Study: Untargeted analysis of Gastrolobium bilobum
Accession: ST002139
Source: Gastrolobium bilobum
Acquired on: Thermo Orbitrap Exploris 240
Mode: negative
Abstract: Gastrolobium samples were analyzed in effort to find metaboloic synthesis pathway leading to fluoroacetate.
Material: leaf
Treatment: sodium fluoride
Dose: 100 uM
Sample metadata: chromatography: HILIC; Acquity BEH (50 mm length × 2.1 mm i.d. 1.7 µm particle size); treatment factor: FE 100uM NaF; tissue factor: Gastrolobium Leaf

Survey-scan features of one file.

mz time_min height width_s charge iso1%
293.139 0.25 2.9e5 1 - -
213.964 0.25 2.5e5 1 - -
283.110 0.25 1.8e5 1 - -
443.138 0.25 1.8e5 1 - -
271.112 0.25 1.7e5 1 - -
285.134 0.25 1.6e5 1 - -
426.135 0.25 1.4e5 1 - -
168.963 0.25 1.2e5 1 - -
353.160 0.25 1.1e5 1 - -
226.145 0.25 9.1e4 1 - -
428.191 0.25 9.1e4 1 - -
392.193 0.25 5.9e4 1 - -
256.113 0.26 6.7e5 1 1 13
315.181 0.26 4.9e5 1 1 23
189.077 0.26 4.6e5 1 - -
361.223 0.26 1.9e5 1 - -
251.016 0.26 1.6e5 1 - -
385.075 0.26 1.3e5 1 - -
367.176 0.26 9.7e4 1 - -
199.061 0.26 9.7e4 2 - -
289.166 0.26 9.0e4 1 - -
259.112 0.26 8.4e4 1 - -
315.218 0.26 8.4e4 1 - -
281.142 0.26 8.4e4 1 - -
385.187 0.26 6.6e4 1 - -
271.082 0.26 6.8e5 1 1 14
225.150 0.26 6.7e5 1 - -
225.113 0.26 4.5e5 1 - -
301.166 0.26 3.3e5 1 - -
279.160 0.26 2.4e5 1 - -
275.150 0.26 2.2e5 1 - -
357.192 0.26 2.1e5 1 - -
339.145 0.26 2.0e5 1 - -
270.020 0.26 2.0e5 0 - -
359.090 0.26 1.9e5 0 - -
273.134 0.26 1.5e5 1 - -
371.171 0.26 1.3e5 1 - -
195.066 0.26 1.3e5 1 - -
327.145 0.26 9.1e4 1 - -
332.135 0.26 8.9e4 1 - -
283.155 0.26 8.4e4 1 - -
386.193 0.26 8.2e4 1 - -
211.061 0.26 6.3e4 1 - -
307.059 0.26 5.2e5 1 1 17
281.073 0.26 4.4e5 1 - -
179.035 0.26 3.4e5 1 - -
257.139 0.26 2.5e5 1 - -
429.122 0.26 2.2e5 1 - -
272.075 0.26 2.0e5 1 - -
361.114 0.26 2.0e5 1 - -
143.108 0.26 1.8e5 1 - -
271.155 0.26 1.7e5 1 - -
291.200 0.26 1.6e5 1 - -
163.025 0.26 1.6e5 1 - -
241.145 0.26 1.5e5 1 - -
165.019 0.26 1.4e5 1 - -
125.097 0.26 1.4e5 1 - -
276.993 0.26 1.3e5 1 - -
301.202 0.26 1.2e5 1 - -
328.026 0.26 1.1e5 1 - -
351.087 0.26 1.0e5 1 - -
283.070 0.26 1.0e5 1 - -
304.012 0.26 9.6e4 1 - -
317.088 0.26 8.0e4 1 - -
259.119 0.26 6.9e4 1 - -
346.114 0.26 5.3e4 1 - -
358.078 0.26 5.0e5 1 - -
117.019 0.26 4.4e5 1 - -
237.994 0.26 3.7e5 1 - -
407.156 0.26 3.3e5 1 - -
199.097 0.26 2.9e5 1 - -
213.113 0.26 2.5e5 1 - -
277.184 0.26 2.5e5 1 - -
99.009 0.26 2.3e5 1 - -
221.082 0.26 2.1e5 1 - -
169.014 0.26 1.7e5 1 - -
297.098 0.26 1.6e5 1 - -
287.186 0.26 1.5e5 1 - -
225.077 0.26 1.2e5 1 - -
446.124 0.26 1.1e5 1 - -
213.077 0.26 1.0e5 2 - -
229.072 0.26 9.8e4 1 - -
299.114 0.26 8.5e4 1 - -
183.066 0.26 6.2e4 3 - -
79.018 0.26 5.2e4 3 - -
511.264 0.27 6.9e5 0 - -
186.114 0.27 6.1e5 1 - -
360.094 0.27 6.1e5 1 - -
429.218 0.27 4.9e5 1 - -
291.105 0.27 4.3e5 1 - -
243.124 0.27 3.3e5 1 1 15
211.134 0.27 3.2e5 1 - -
333.044 0.27 2.5e5 1 - -
115.076 0.27 2.4e5 0 - -
229.108 0.27 2.0e5 1 - -
283.082 0.27 1.9e5 1 - -
227.129 0.27 1.9e5 2 - -
393.141 0.27 1.7e5 0 - -
137.024 0.27 1.6e5 1 - -
438.177 0.27 1.6e5 1 - -
501.232 0.27 1.6e5 1 - -
261.134 0.27 1.4e5 1 - -
257.025 0.27 1.4e5 1 - -
72.993 0.27 1.1e5 1 - -
364.010 0.27 1.1e5 1 - -
374.146 0.27 8.8e4 1 - -
145.014 0.27 6.0e4 1 - -
369.121 0.27 5.1e5 1 - -
301.134 0.27 4.9e5 1 - -
196.062 0.27 4.6e5 1 - -
401.059 0.27 1.9e5 1 - -
323.115 0.27 1.8e5 1 - -
219.051 0.27 1.3e5 1 - -
381.193 0.27 1.1e5 2 - -
320.099 0.27 1.1e5 1 - -
204.086 0.27 8.4e4 2 - -
321.167 0.27 8.2e4 1 - -
146.035 0.27 6.3e4 2 - -
382.129 0.27 6.3e5 1 - -
269.131 0.27 2.6e5 1 - -
384.136 0.27 1.9e5 1 - -
294.047 0.27 1.8e5 1 - -
332.146 0.27 1.3e5 1 - -
145.087 0.27 7.5e4 1 - -
79.958 0.27 7.4e4 1 - -
79.956 0.27 5.2e4 1 - -
277.123 0.27 6.5e5 1 - -
471.221 0.27 5.7e5 0 1 19
205.035 0.27 3.5e5 0 - -
243.009 0.27 2.5e5 1 - -
439.194 0.27 2.4e5 1 - -
142.999 0.27 1.6e5 1 - -
315.156 0.27 1.2e5 1 - -
237.008 0.27 7.5e4 1 - -
212.885 0.28 4.2e5 1 - -
136.863 0.28 3.6e5 1 - -
279.011 0.28 3.3e5 1 - -
254.015 0.28 3.0e5 1 - -
278.068 0.28 2.8e5 1 - -
239.904 0.28 2.3e5 1 - -
313.100 0.28 2.1e5 1 - -
259.093 0.28 2.1e5 0 - -
276.084 0.28 1.9e5 0 - -
391.116 0.28 1.6e5 1 - -
369.025 0.28 1.4e5 1 - -
199.007 0.28 1.2e5 1 - -
188.895 0.28 1.1e5 1 - -
345.982 0.28 1.0e5 1 - -
315.096 0.28 9.8e4 1 - -
152.035 0.28 9.3e4 1 - -
242.899 0.28 7.5e4 1 - -
356.011 0.28 7.4e4 1 - -
336.859 0.28 7.2e4 6 - -
380.024 0.28 6.2e4 1 - -
206.042 0.28 6.2e5 0 - -
243.899 0.28 5.4e5 1 - -
337.144 0.28 4.0e5 1 - -
143.046 0.28 4.0e5 1 - -
224.909 0.28 2.5e5 1 - -
82.954 0.28 2.4e5 1 - -
339.021 0.28 2.2e5 1 - -
261.078 0.28 1.8e5 1 - -
155.874 0.28 1.7e5 1 - -
195.906 0.28 1.7e5 1 - -
157.872 0.28 1.2e5 1 - -
213.917 0.28 9.4e4 1 - -
144.046 0.28 6.4e4 1 - -
407.008 0.28 6.3e4 1 - -
138.860 0.28 6.1e4 1 - -
292.896 0.28 6.1e4 2 - -
184.984 0.28 5.9e4 1 - -
191.855 0.28 6.1e5 1 - -
185.866 0.28 3.7e5 1 - -
245.895 0.28 2.3e5 1 - -
240.902 0.28 1.4e5 1 - -
361.084 0.28 1.1e5 1 - -
257.040 0.28 1.1e5 1 - -
435.188 0.28 1.1e5 1 - -
102.949 0.28 1.1e5 6 - -
409.170 0.28 7.0e4 1 - -
194.924 0.28 6.8e4 3 - -
316.739 0.28 6.0e4 2 - -
377.070 0.28 2.4e5 1 - -
197.890 0.28 2.2e5 2 - -
168.887 0.28 2.1e5 1 - -
143.865 0.28 1.4e5 1 - -
347.039 0.28 1.4e5 1 - -
339.838 0.28 1.2e5 2 - -
256.086 0.28 1.0e5 1 - -
299.054 0.28 9.8e4 1 - -
559.312 0.28 9.5e4 1 - -
176.031 0.28 9.1e4 1 - -
277.052 0.28 8.3e4 1 - -
227.028 0.28 8.1e4 1 - -
159.879 0.28 8.1e4 1 - -
265.877 0.28 5.8e4 1 - -
210.867 0.28 5.7e4 1 - -
84.951 0.29 4.3e5 1 - -
141.868 0.29 2.1e5 1 - -
145.950 0.29 8.8e4 1 - -
227.059 0.29 7.0e4 3 - -
167.932 0.29 3.2e5 1 - -
169.929 0.29 1.2e5 1 - -
189.932 0.29 1.1e5 3 - -
188.933 0.29 1.1e5 8 - -
256.970 0.29 6.4e4 1 - -
204.003 0.29 6.0e4 1 - -
164.836 0.29 2.5e5 2 - -
213.883 0.29 1.2e5 1 - -
175.981 0.29 8.2e4 3 - -
366.857 0.29 7.7e4 2 - -
386.841 0.29 7.5e4 3 - -
158.847 0.29 6.3e4 1 - -
88.004 0.29 5.5e4 2 - -
124.984 0.29 1.5e5 3 - -
352.088 0.29 6.8e4 1 - -
267.120 0.29 6.6e4 1 - -
258.916 0.30 1.6e5 7 - -
199.981 0.30 1.2e5 2 - -
170.871 0.30 6.8e4 2 - -
349.867 0.30 6.6e4 7 - -
165.023 0.30 1.0e5 3 - -
116.007 0.30 9.5e4 1 - -
71.014 0.30 1.6e5 2 - -
233.930 0.30 1.5e5 6 - -
180.900 0.31 1.2e5 7 - -
394.056 0.31 1.7e5 1 1 19
101.941 0.31 5.3e4 4 - -
173.926 0.31 3.8e5 6 - -
194.906 0.31 1.4e5 3 - -
299.919 0.31 1.1e5 7 - -
287.023 0.31 7.7e4 2 - -
75.009 0.31 7.4e4 14 - -
177.903 0.31 6.4e4 4 - -
134.895 0.31 1.8e5 3 - -
115.921 0.31 8.7e4 3 - -
142.929 0.31 8.6e4 3 - -
171.947 0.31 8.6e4 4 - -
153.869 0.31 6.2e4 2 - -
273.891 0.31 5.5e4 4 - -
145.924 0.32 2.1e5 3 1 14
343.213 0.32 1.6e5 3 1 25
213.879 0.32 1.4e5 3 - -
197.963 0.32 1.3e5 2 - -
99.926 0.32 8.2e4 4 - -
136.892 0.32 7.3e4 2 - -
215.877 0.32 5.8e4 3 - -
101.934 0.32 1.6e5 3 - -
129.936 0.32 1.6e5 4 - -
188.101 0.32 9.7e4 2 - -
118.924 0.32 7.3e4 3 - -
335.891 0.32 6.2e4 4 - -
283.987 0.32 5.2e4 3 - -
219.051 0.32 2.3e5 1 1 10
236.041 0.32 1.0e5 1 - -
373.114 0.32 9.1e4 2 - -
207.051 0.32 7.8e4 2 - -
316.909 0.32 6.7e4 8 - -
184.062 0.33 2.8e5 4 - -
237.062 0.33 1.5e5 2 - -
254.052 0.33 1.2e5 2 - -
390.104 0.33 1.1e5 2 - -
209.022 0.33 8.0e4 1 - -
357.059 0.33 7.2e4 2 - -
383.190 0.33 7.2e4 1 - -
98.939 0.33 7.2e4 3 - -
293.176 0.33 6.0e4 5 - -
229.030 0.33 5.2e4 1 - -
187.942 0.33 6.0e5 7 - -
232.931 0.33 5.8e5 7 1 22
157.051 0.33 3.6e5 3 - -
229.937 0.33 3.0e5 7 - -
297.138 0.33 1.1e5 2 - -
201.077 0.33 9.0e4 4 - -
188.942 0.33 6.7e4 6 - -
57.976 0.33 6.4e4 3 - -
352.068 0.33 3.6e5 3 - -
311.169 0.33 1.9e5 3 1 25
68.996 0.33 1.2e5 6 - -
227.033 0.33 1.2e5 1 - -
208.986 0.33 8.0e4 5 - -
355.158 0.33 5.5e4 1 - -
200.031 0.33 5.3e4 2 - -
173.082 0.34 6.2e5 2 - -
175.061 0.34 5.8e5 3 1 8
335.077 0.34 3.1e5 2 1 25
325.049 0.34 1.3e5 3 - -
350.052 0.34 6.5e4 2 - -
241.012 0.34 6.3e4 3 - -
403.065 0.34 5.6e4 2 - -
254.982 0.34 5.3e4 1 - -
326.109 0.34 6.1e5 1 1 16
299.090 0.34 2.1e5 1 - -
199.978 0.34 1.2e5 1 - -
216.981 0.34 8.7e4 1 - -
301.088 0.34 8.4e4 1 - -
361.089 0.34 7.7e4 2 - -
117.056 0.34 3.1e5 1 - -
377.107 0.34 1.1e5 1 - -
258.991 0.34 5.4e4 2 - -
309.119 0.34 4.9e5 2 1 17
228.994 0.34 3.2e5 11 - -
325.184 0.34 1.6e5 3 - -
181.014 0.34 1.1e5 1 - -
353.071 0.34 9.0e4 2 - -
448.097 0.34 5.4e4 3 - -
297.153 0.35 1.1e5 2 - -
340.118 0.35 7.5e4 2 - -
227.055 0.35 7.1e4 4 - -
174.085 0.35 6.7e4 2 - -
510.089 0.35 1.0e5 3 - -
97.066 0.35 8.0e4 1 - -
137.036 0.35 3.3e5 3 - -
389.124 0.35 1.4e5 2 1 23
164.035 0.35 8.6e4 1 - -
483.185 0.35 5.4e4 2 - -
308.092 0.35 1.8e5 2 - -
268.031 0.35 1.5e5 2 - -
213.994 0.35 5.3e4 2 - -
415.197 0.36 3.3e5 2 1 25
447.093 0.36 2.2e5 3 - -
131.071 0.36 1.1e5 4 - -
66.010 0.36 7.9e4 2 - -
100.934 0.36 7.0e5 1 - -
432.187 0.36 4.9e5 2 - -
319.028 0.36 8.5e4 2 - -
182.989 0.36 6.2e5 10 1 5
314.013 0.36 1.2e5 4 - -
167.837 0.36 8.8e4 4 - -
405.169 0.36 9.1e4 2 - -
143.035 0.36 7.1e4 1 - -
166.051 0.37 5.3e5 4 1 12
433.191 0.37 1.1e5 3 - -
129.976 0.37 9.0e4 7 - -
439.161 0.37 8.4e4 2 - -
386.121 0.37 6.1e4 2 - -
71.014 0.37 3.0e5 2 - -
167.932 0.37 1.1e5 2 - -
84.951 0.37 9.4e4 2 - -
119.947 0.37 6.4e4 7 - -
93.008 0.37 4.4e5 8 - -
320.074 0.37 4.3e5 1 1 11
257.078 0.38 1.4e5 1 - -
303.083 0.38 1.3e5 1 1 27
407.184 0.38 1.2e5 2 - -
293.055 0.38 1.1e5 1 - -
169.834 0.38 9.9e4 5 - -
346.078 0.38 8.8e4 2 - -
371.071 0.38 6.9e4 2 - -
502.156 0.38 6.3e4 2 - -
431.192 0.38 3.1e5 2 - -
193.035 0.38 2.1e5 2 - -
261.023 0.38 1.6e5 2 - -
421.164 0.38 6.3e4 1 - -
448.183 0.38 4.7e5 2 1 25
417.213 0.38 4.6e5 1 1 22
183.006 0.38 1.0e5 1 - -
230.028 0.38 8.1e4 2 - -
171.832 0.38 6.3e4 3 - -
132.868 0.38 3.0e5 5 - -
217.065 0.38 1.8e5 2 - -
210.026 0.38 1.7e5 2 - -
485.201 0.38 8.2e4 2 - -
215.092 0.39 7.4e4 1 - -
188.861 0.39 5.8e4 4 - -
171.066 0.39 2.2e5 2 - -
403.161 0.39 1.4e5 1 - -
185.866 0.39 1.2e5 3 - -
93.008 0.39 3.6e5 1 - -
191.855 0.39 2.2e5 3 - -
346.114 0.39 1.1e5 2 - -
275.906 0.39 7.3e4 3 - -
231.027 0.39 7.3e4 1 - -
248.018 0.39 7.3e4 1 - -
141.868 0.39 7.3e4 3 - -
199.981 0.39 7.2e4 2 - -
200.020 0.39 7.1e4 6 - -
396.151 0.39 6.1e4 1 - -
124.984 0.40 4.5e5 1 - -
420.151 0.40 4.2e5 2 1 22
363.105 0.40 6.8e4 2 - -
87.009 0.40 6.8e4 3 - -
111.020 0.40 6.2e4 1 - -
143.865 0.40 5.5e4 3 - -
319.166 0.40 1.3e5 2 - -
229.901 0.40 8.9e4 2 - -
290.088 0.40 6.3e4 2 - -
257.819 0.40 5.2e5 1 - -
255.822 0.40 4.6e5 1 - -
186.898 0.40 3.1e5 1 - -
207.919 0.40 3.0e5 22 - -
259.816 0.40 1.7e5 1 - -
342.948 0.40 1.4e5 3 - -
297.869 0.40 1.4e5 1 - -
366.857 0.40 9.1e4 1 - -
187.061 0.40 9.1e4 2 - -
188.895 0.40 9.0e4 1 - -
292.896 0.40 7.4e4 1 - -
170.884 0.40 6.2e4 1 - -
224.909 0.40 4.5e5 11 - -
